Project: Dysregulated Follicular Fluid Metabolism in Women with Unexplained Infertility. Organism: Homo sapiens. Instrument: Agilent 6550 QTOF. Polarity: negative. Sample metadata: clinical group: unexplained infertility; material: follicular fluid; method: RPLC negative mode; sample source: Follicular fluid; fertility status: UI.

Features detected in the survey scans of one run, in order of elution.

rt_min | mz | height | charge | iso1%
17.46 | 312.872 | 5.9e2 | - | -
17.46 | 121.985 | 5.4e2 | - | -
17.46 | 288.910 | 4.9e2 | - | -
17.46 | 110.982 | 4.3e2 | - | -
17.46 | 120.967 | 4.2e2 | - | -
17.46 | 330.835 | 3.6e2 | - | -
17.46 | 100.953 | 3.6e2 | - | -
17.46 | 276.986 | 3.4e2 | - | -
17.47 | 158.916 | 3.4e3 | - | -
17.47 | 222.919 | 1.7e3 | - | -
17.47 | 208.897 | 1.6e3 | - | -
17.47 | 108.985 | 9.6e2 | - | -
17.47 | 136.980 | 8.6e2 | - | -
17.47 | 248.921 | 8.3e2 | - | -
17.47 | 157.953 | 7.3e2 | - | -
17.47 | 188.907 | 7.2e2 | - | -
17.47 | 151.869 | 6.0e2 | - | -
17.47 | 261.978 | 5.7e2 | - | -
17.47 | 367.151 | 3.7e2 | - | -
17.49 | 210.894 | 3.0e3 | - | -
17.49 | 202.956 | 2.8e3 | - | -
17.49 | 194.923 | 2.1e3 | - | -
17.49 | 217.846 | 7.6e2 | - | -
17.49 | 227.875 | 6.2e2 | - | -
17.49 | 212.856 | 4.3e2 | - | -
17.49 | 175.835 | 4.2e2 | - | -
17.49 | 202.825 | 4.2e2 | - | -
17.49 | 352.805 | 2.6e2 | - | -
17.52 | 180.969 | 5.7e3 | - | -
17.52 | 230.950 | 4.9e3 | - | -
17.52 | 134.914 | 2.4e3 | - | -
17.52 | 228.955 | 1.6e3 | - | -
17.52 | 196.938 | 1.6e3 | - | -
17.52 | 256.951 | 1.0e3 | - | -
17.52 | 114.950 | 7.9e2 | - | -
17.52 | 276.877 | 5.7e2 | - | -
17.52 | 231.950 | 3.9e2 | - | -
17.52 | 295.949 | 3.8e2 | - | -
17.52 | 179.955 | 3.4e2 | - | -
17.54 | 220.922 | 5.3e3 | - | -
17.54 | 218.925 | 2.8e3 | - | -
17.54 | 154.955 | 2.7e3 | - | -
17.54 | 246.921 | 2.0e3 | - | -
17.54 | 212.890 | 1.5e3 | - | -
17.54 | 296.944 | 1.5e3 | - | -
17.54 | 252.937 | 1.3e3 | - | -
17.54 | 204.952 | 9.5e2 | - | -
17.54 | 190.885 | 9.4e2 | - | -
17.54 | 228.841 | 4.7e2 | - | -
17.54 | 167.831 | 3.2e2 | - | -
17.56 | 172.923 | 4.6e3 | - | -
17.56 | 222.843 | 1.5e3 | - | -
17.56 | 192.881 | 9.4e2 | - | -
17.56 | 262.926 | 6.0e2 | - | -
17.56 | 332.828 | 3.9e2 | - | -
17.57 | 200.916 | 3.3e3 | 1 | 11
17.57 | 176.913 | 2.4e3 | - | -
17.57 | 216.917 | 1.2e3 | - | -
17.57 | 346.882 | 9.2e2 | - | -
17.57 | 278.878 | 6.3e2 | - | -
17.57 | 170.829 | 5.8e2 | - | -
17.57 | 261.808 | 5.7e2 | - | -
17.57 | 164.993 | 3.3e2 | - | -
17.59 | 192.927 | 4.2e3 | 1 | 10
17.59 | 158.947 | 2.4e3 | - | -
17.59 | 220.843 | 1.6e3 | - | -
17.59 | 268.907 | 1.2e3 | - | -
17.59 | 214.922 | 1.2e3 | - | -
17.59 | 190.887 | 9.9e2 | - | -
17.59 | 228.846 | 5.4e2 | - | -
17.59 | 374.878 | 3.6e2 | - | -
17.61 | 174.917 | 6.2e3 | - | -
17.61 | 182.950 | 2.9e3 | - | -
17.61 | 278.936 | 1.0e3 | - | -
17.61 | 306.931 | 9.0e2 | - | -
17.61 | 310.908 | 5.1e2 | - | -
17.61 | 144.985 | 5.1e2 | - | -
17.64 | 238.887 | 8.7e2 | - | -
17.64 | 388.873 | 5.3e2 | - | -
17.66 | 234.927 | 4.2e3 | 1 | 17
17.66 | 232.931 | 1.7e3 | - | -
17.66 | 296.903 | 1.5e3 | - | -
17.66 | 250.893 | 1.1e3 | - | -
17.66 | 260.925 | 9.3e2 | - | -
17.66 | 256.947 | 8.8e2 | - | -
17.66 | 270.793 | 7.8e2 | - | -
17.66 | 331.913 | 7.6e2 | - | -
17.66 | 202.991 | 5.0e2 | - | -
17.66 | 292.846 | 4.6e2 | - | -
17.66 | 301.823 | 4.6e2 | - | -
17.70 | 270.903 | 3.6e3 | 1 | 14
17.70 | 192.884 | 8.6e2 | - | -
17.70 | 126.999 | 3.5e2 | - | -
17.73 | 280.932 | 2.5e3 | - | -
17.73 | 152.879 | 1.0e3 | - | -
17.73 | 264.777 | 8.3e2 | - | -
17.73 | 276.876 | 5.6e2 | - | -
17.75 | 332.911 | 9.1e2 | - | -
17.75 | 288.868 | 5.1e2 | - | -
17.75 | 226.990 | 3.5e2 | - | -
17.76 | 346.884 | 1.6e3 | - | -
17.76 | 206.819 | 3.2e2 | - | -
17.78 | 170.829 | 6.1e2 | - | -
17.78 | 157.950 | 5.9e2 | - | -
17.78 | 267.841 | 4.6e2 | - | -
17.80 | 406.895 | 9.2e2 | - | -
17.80 | 317.824 | 4.0e2 | - | -
17.80 | 151.916 | 3.6e2 | - | -
17.80 | 281.933 | 3.3e2 | - | -
17.81 | 162.996 | 6.7e2 | - | -
17.81 | 312.872 | 4.9e2 | - | -
17.81 | 279.851 | 4.0e2 | - | -
17.83 | 222.839 | 8.0e2 | - | -
17.83 | 181.893 | 4.7e2 | - | -
17.85 | 176.912 | 1.9e3 | - | -
17.85 | 248.916 | 6.4e2 | - | -
17.85 | 298.900 | 6.3e2 | - | -
17.85 | 218.985 | 6.1e2 | - | -
17.85 | 203.827 | 3.4e2 | - | -
17.86 | 154.951 | 1.6e3 | - | -
17.86 | 372.926 | 3.6e2 | - | -
17.88 | 254.885 | 3.6e2 | - | -
17.88 | 304.918 | 3.3e2 | - | -
17.91 | 268.794 | 8.2e2 | - | -
17.91 | 188.980 | 5.1e2 | - | -
17.91 | 284.993 | 4.8e2 | - | -
17.91 | 216.986 | 3.3e2 | - | -
17.91 | 198.996 | 3.1e2 | - | -
17.93 | 110.905 | 9.5e2 | - | -
17.93 | 159.855 | 6.5e2 | - | -
17.93 | 284.262 | 3.8e2 | - | -
17.95 | 159.848 | 8.2e2 | - | -
17.95 | 220.980 | 6.7e2 | - | -
17.95 | 224.839 | 4.6e2 | - | -
17.95 | 135.893 | 4.2e2 | - | -
17.95 | 298.897 | 4.2e2 | - | -
17.95 | 136.981 | 3.8e2 | - | -
17.96 | 212.834 | 4.1e2 | - | -
17.96 | 194.880 | 4.0e2 | - | -
17.96 | 218.979 | 3.8e2 | - | -
17.98 | 260.780 | 7.4e2 | - | -
18.00 | 170.829 | 5.8e2 | - | -
18.00 | 196.939 | 5.8e2 | - | -
18.00 | 278.877 | 4.4e2 | - | -
18.00 | 194.981 | 4.3e2 | - | -
18.01 | 264.777 | 8.9e2 | - | -
18.01 | 176.993 | 5.3e2 | - | -
18.01 | 317.822 | 4.4e2 | - | -
18.01 | 126.878 | 4.1e2 | - | -
18.03 | 202.917 | 5.3e2 | - | -
18.03 | 315.827 | 4.3e2 | - | -
18.03 | 237.086 | 3.5e2 | - | -
18.03 | 314.912 | 3.4e2 | - | -
18.03 | 226.991 | 3.0e2 | - | -
18.05 | 220.841 | 1.2e3 | - | -
18.05 | 114.929 | 5.3e2 | - | -
18.05 | 186.911 | 5.1e2 | - | -
18.06 | 176.911 | 1.2e3 | - | -
18.06 | 232.926 | 1.1e3 | - | -
18.06 | 212.993 | 4.6e2 | - | -
18.06 | 266.848 | 3.5e2 | - | -
18.08 | 159.841 | 6.6e2 | - | -
18.08 | 229.868 | 5.5e2 | - | -
18.11 | 171.015 | 6.4e2 | - | -
18.11 | 230.982 | 5.5e2 | - | -
18.11 | 135.891 | 5.0e2 | - | -
18.13 | 218.984 | 5.3e2 | - | -
18.13 | 210.838 | 4.3e2 | - | -
18.13 | 246.964 | 4.2e2 | - | -
18.13 | 271.903 | 3.4e2 | - | -
18.13 | 258.996 | 3.1e2 | - | -
18.15 | 215.863 | 3.3e2 | - | -
18.16 | 143.862 | 7.5e2 | - | -
18.16 | 238.887 | 7.1e2 | - | -
18.18 | 198.946 | 1.1e3 | - | -
18.18 | 204.950 | 4.4e2 | - | -
18.18 | 186.995 | 4.3e2 | - | -
18.18 | 254.884 | 3.1e2 | - | -
18.18 | 180.854 | 3.0e2 | - | -
18.20 | 140.952 | 7.2e2 | - | -
18.20 | 102.953 | 4.0e2 | - | -
18.20 | 284.261 | 3.2e2 | - | -
18.20 | 146.020 | 3.2e2 | - | -
18.23 | 230.835 | 7.7e2 | - | -
18.23 | 266.789 | 7.3e2 | - | -
18.23 | 130.963 | 5.2e2 | - | -
18.23 | 322.733 | 4.6e2 | - | -
18.23 | 214.852 | 4.2e2 | - | -
18.23 | 173.838 | 3.8e2 | - | -
18.23 | 252.989 | 3.1e2 | - | -
18.23 | 178.892 | 2.9e2 | - | -
18.25 | 236.906 | 9.6e2 | - | -
18.25 | 284.988 | 3.4e2 | - | -
18.25 | 281.849 | 2.7e2 | - | -
18.27 | 216.918 | 5.9e2 | - | -
18.27 | 238.890 | 5.0e2 | - | -
18.27 | 182.983 | 4.0e2 | - | -
18.28 | 159.846 | 7.8e2 | - | -
18.28 | 296.945 | 6.6e2 | - | -
18.28 | 279.850 | 4.9e2 | - | -
18.28 | 152.874 | 4.8e2 | - | -
18.28 | 216.985 | 3.4e2 | - | -
18.32 | 178.971 | 7.8e2 | - | -
18.32 | 202.911 | 5.3e2 | - | -
18.33 | 230.841 | 7.4e2 | - | -
18.35 | 284.995 | 3.8e2 | - | -
18.35 | 266.851 | 3.1e2 | - | -
18.37 | 212.853 | 6.0e2 | - | -
18.37 | 137.020 | 3.9e2 | - | -
18.37 | 206.999 | 3.7e2 | - | -
18.38 | 132.882 | 1.8e3 | - | -
18.38 | 228.840 | 9.8e2 | - | -
18.38 | 276.986 | 3.3e2 | - | -
18.38 | 225.839 | 3.0e2 | - | -
18.38 | 267.843 | 2.8e2 | - | -
18.38 | 308.993 | 2.7e2 | - | -
18.40 | 222.839 | 1.0e3 | - | -
18.40 | 187.869 | 6.4e2 | - | -
18.40 | 264.985 | 4.0e2 | - | -
18.40 | 222.883 | 3.8e2 | - | -
18.42 | 170.879 | 1.7e3 | - | -
18.42 | 192.882 | 8.6e2 | - | -
18.42 | 286.873 | 5.4e2 | - | -
18.43 | 306.930 | 5.8e2 | - | -
18.43 | 288.868 | 5.0e2 | - | -
18.43 | 181.834 | 4.1e2 | - | -
18.43 | 208.839 | 4.0e2 | - | -
18.43 | 135.893 | 4.0e2 | - | -
18.43 | 203.828 | 3.3e2 | - | -
18.43 | 304.912 | 2.6e2 | - | -
18.45 | 154.955 | 1.4e3 | - | -
18.45 | 159.842 | 7.8e2 | - | -
18.45 | 228.954 | 6.3e2 | - | -
18.45 | 136.912 | 4.3e2 | - | -
18.47 | 132.879 | 1.8e3 | - | -
18.47 | 256.950 | 5.4e2 | - | -
18.48 | 172.876 | 7.9e2 | - | -
18.48 | 179.836 | 5.5e2 | - | -
18.48 | 190.887 | 5.0e2 | - | -
18.48 | 210.837 | 4.8e2 | - | -
18.48 | 317.824 | 4.2e2 | - | -
18.48 | 200.955 | 4.0e2 | - | -
18.48 | 194.984 | 3.8e2 | - | -
18.52 | 154.950 | 1.5e3 | - | -
18.52 | 212.889 | 9.7e2 | - | -
18.52 | 254.764 | 8.0e2 | - | -
18.52 | 268.791 | 5.9e2 | - | -
18.52 | 155.903 | 4.8e2 | - | -
18.52 | 126.951 | 3.4e2 | - | -
18.52 | 408.892 | 3.3e2 | - | -
18.53 | 112.982 | 9.2e2 | - | -
18.53 | 265.844 | 7.5e2 | - | -
18.53 | 315.827 | 6.7e2 | - | -
18.53 | 214.853 | 5.7e2 | - | -
18.53 | 310.909 | 5.6e2 | - | -
18.53 | 278.937 | 5.5e2 | - | -
18.55 | 220.980 | 5.8e2 | - | -
18.55 | 298.899 | 4.5e2 | - | -
18.57 | 132.864 | 9.9e2 | - | -
18.57 | 258.916 | 7.6e2 | - | -
18.57 | 229.868 | 3.7e2 | - | -
18.57 | 197.000 | 3.1e2 | - | -
18.58 | 159.856 | 7.2e2 | - | -
18.58 | 253.821 | 7.2e2 | - | -
18.58 | 279.226 | 4.5e2 | - | -
18.58 | 216.986 | 3.5e2 | - | -
18.60 | 160.912 | 1.2e3 | - | -
18.60 | 176.909 | 1.0e3 | - | -
18.60 | 250.896 | 4.6e2 | - | -
18.60 | 150.977 | 4.1e2 | - | -
18.60 | 234.851 | 3.2e2 | - | -
18.62 | 236.909 | 6.5e2 | - | -
18.62 | 234.859 | 3.9e2 | - | -
18.62 | 108.985 | 3.5e2 | - | -
18.63 | 262.778 | 1.4e3 | - | -
18.63 | 206.860 | 4.1e2 | - | -
18.65 | 300.986 | 3.5e2 | - | -
18.67 | 266.792 | 6.6e2 | - | -
18.67 | 192.878 | 5.0e2 | - | -
18.67 | 135.892 | 4.7e2 | - | -
18.67 | 237.086 | 3.9e2 | - | -
18.70 | 252.937 | 1.0e3 | - | -
18.70 | 179.837 | 7.6e2 | - | -
18.70 | 263.846 | 7.4e2 | - | -
18.70 | 320.736 | 6.2e2 | - | -
18.70 | 271.905 | 5.8e2 | - | -
18.70 | 180.856 | 3.7e2 | - | -
18.72 | 154.988 | 7.4e2 | - | -
18.72 | 258.814 | 7.3e2 | - | -
18.72 | 338.891 | 2.9e2 | - | -
18.73 | 210.940 | 6.3e2 | - | -
18.73 | 142.990 | 6.2e2 | - | -
18.73 | 214.921 | 6.1e2 | - | -
18.75 | 212.853 | 5.4e2 | - | -
18.75 | 286.872 | 4.8e2 | - | -
18.75 | 276.878 | 4.3e2 | - | -
18.75 | 210.841 | 4.1e2 | - | -
18.77 | 232.924 | 1.1e3 | - | -
18.77 | 348.880 | 6.6e2 | - | -
18.77 | 238.889 | 5.4e2 | - | -
18.77 | 137.021 | 4.3e2 | - | -
18.77 | 334.990 | 3.5e2 | - | -
18.78 | 256.762 | 1.1e3 | - | -
18.78 | 120.934 | 6.6e2 | - | -
18.78 | 258.812 | 5.9e2 | - | -
18.78 | 121.026 | 5.8e2 | - | -
18.78 | 214.991 | 5.3e2 | - | -
18.78 | 218.984 | 5.1e2 | - | -
18.78 | 268.983 | 5.0e2 | - | -
18.78 | 150.943 | 4.1e2 | - | -
18.78 | 279.228 | 3.4e2 | - | -
18.78 | 256.229 | 3.1e2 | - | -
18.80 | 200.914 | 9.1e2 | - | -
18.80 | 196.939 | 5.7e2 | - | -
18.80 | 312.874 | 4.9e2 | - | -
18.80 | 110.922 | 4.5e2 | - | -
18.80 | 228.987 | 4.0e2 | - | -
18.80 | 254.983 | 3.6e2 | - | -
18.80 | 236.974 | 3.4e2 | - | -
18.80 | 248.919 | 3.4e2 | - | -
18.82 | 268.794 | 9.6e2 | - | -
18.82 | 210.944 | 9.4e2 | - | -
18.82 | 260.780 | 8.7e2 | - | -
18.82 | 192.883 | 6.1e2 | - | -
18.82 | 230.982 | 4.9e2 | - | -
18.82 | 152.854 | 4.6e2 | - | -
18.83 | 202.824 | 5.9e2 | - | -
18.85 | 232.928 | 9.9e2 | - | -
18.85 | 146.985 | 4.2e2 | - | -
18.85 | 128.994 | 3.6e2 | - | -
18.87 | 180.984 | 9.4e2 | - | -
18.87 | 200.951 | 5.0e2 | - | -
18.87 | 286.875 | 4.6e2 | - | -
18.87 | 187.868 | 4.4e2 | - | -
18.87 | 214.849 | 3.9e2 | - | -
18.90 | 264.987 | 4.0e2 | - | -
18.90 | 181.894 | 3.6e2 | - | -
18.92 | 180.970 | 1.9e3 | - | -
18.92 | 261.809 | 6.3e2 | - | -
18.92 | 162.998 | 5.1e2 | - | -
18.92 | 133.883 | 3.7e2 | - | -
18.92 | 280.979 | 3.6e2 | - | -
18.93 | 154.949 | 1.6e3 | - | -
18.93 | 160.911 | 1.1e3 | - | -
18.93 | 258.758 | 7.5e2 | - | -
18.93 | 202.796 | 4.7e2 | - | -
18.93 | 288.870 | 3.7e2 | - | -
18.93 | 191.813 | 3.0e2 | - | -
18.95 | 168.945 | 1.3e3 | - | -
18.95 | 110.905 | 1.2e3 | - | -
18.95 | 176.909 | 1.0e3 | - | -
18.95 | 172.881 | 4.6e2 | - | -
18.95 | 116.947 | 4.5e2 | - | -
18.95 | 151.915 | 3.5e2 | - | -
18.97 | 217.845 | 1.1e3 | - | -
18.97 | 228.840 | 6.7e2 | - | -
18.97 | 114.929 | 4.5e2 | - | -
18.97 | 218.984 | 4.4e2 | - | -
18.97 | 271.904 | 3.8e2 | - | -
18.97 | 278.879 | 3.4e2 | - | -
18.98 | 176.913 | 1.2e3 | - | -
18.98 | 206.818 | 4.1e2 | - | -
18.98 | 182.982 | 3.8e2 | - | -
19.00 | 284.260 | 3.5e2 | - | -
19.02 | 204.953 | 7.8e2 | - | -
19.02 | 331.913 | 7.5e2 | - | -
19.02 | 212.889 | 7.5e2 | - | -
19.02 | 158.976 | 4.7e2 | - | -
19.02 | 230.844 | 4.4e2 | - | -
19.02 | 314.874 | 4.0e2 | - | -
19.02 | 308.993 | 3.2e2 | - | -
19.03 | 264.776 | 9.4e2 | - | -
19.03 | 317.825 | 3.5e2 | - | -
19.03 | 181.891 | 3.4e2 | - | -
19.03 | 310.907 | 3.2e2 | - | -
19.05 | 157.901 | 5.7e2 | - | -
19.05 | 182.985 | 4.0e2 | - | -
19.05 | 173.837 | 3.5e2 | - | -
19.07 | 176.832 | 1.0e3 | - | -
19.07 | 266.794 | 7.2e2 | - | -
19.07 | 114.931 | 4.4e2 | - | -
19.07 | 246.994 | 3.1e2 | - | -
19.10 | 260.781 | 8.8e2 | - | -
19.10 | 250.897 | 8.4e2 | - | -
19.10 | 190.888 | 6.6e2 | - | -
19.10 | 260.924 | 6.1e2 | - | -
19.10 | 286.873 | 4.3e2 | - | -
19.10 | 121.026 | 3.6e2 | - | -
19.12 | 232.925 | 9.7e2 | - | -
19.12 | 178.974 | 8.9e2 | - | -
19.12 | 178.954 | 6.9e2 | - | -
19.12 | 256.946 | 4.9e2 | - | -
19.12 | 209.826 | 3.9e2 | - | -
19.12 | 124.888 | 3.5e2 | - | -
19.12 | 232.980 | 3.1e2 | - | -
19.16 | 202.914 | 4.9e2 | - | -
19.16 | 136.980 | 4.3e2 | - | -
19.16 | 178.831 | 3.5e2 | - | -
19.17 | 208.929 | 1.1e3 | - | -
19.17 | 200.916 | 1.1e3 | - | -
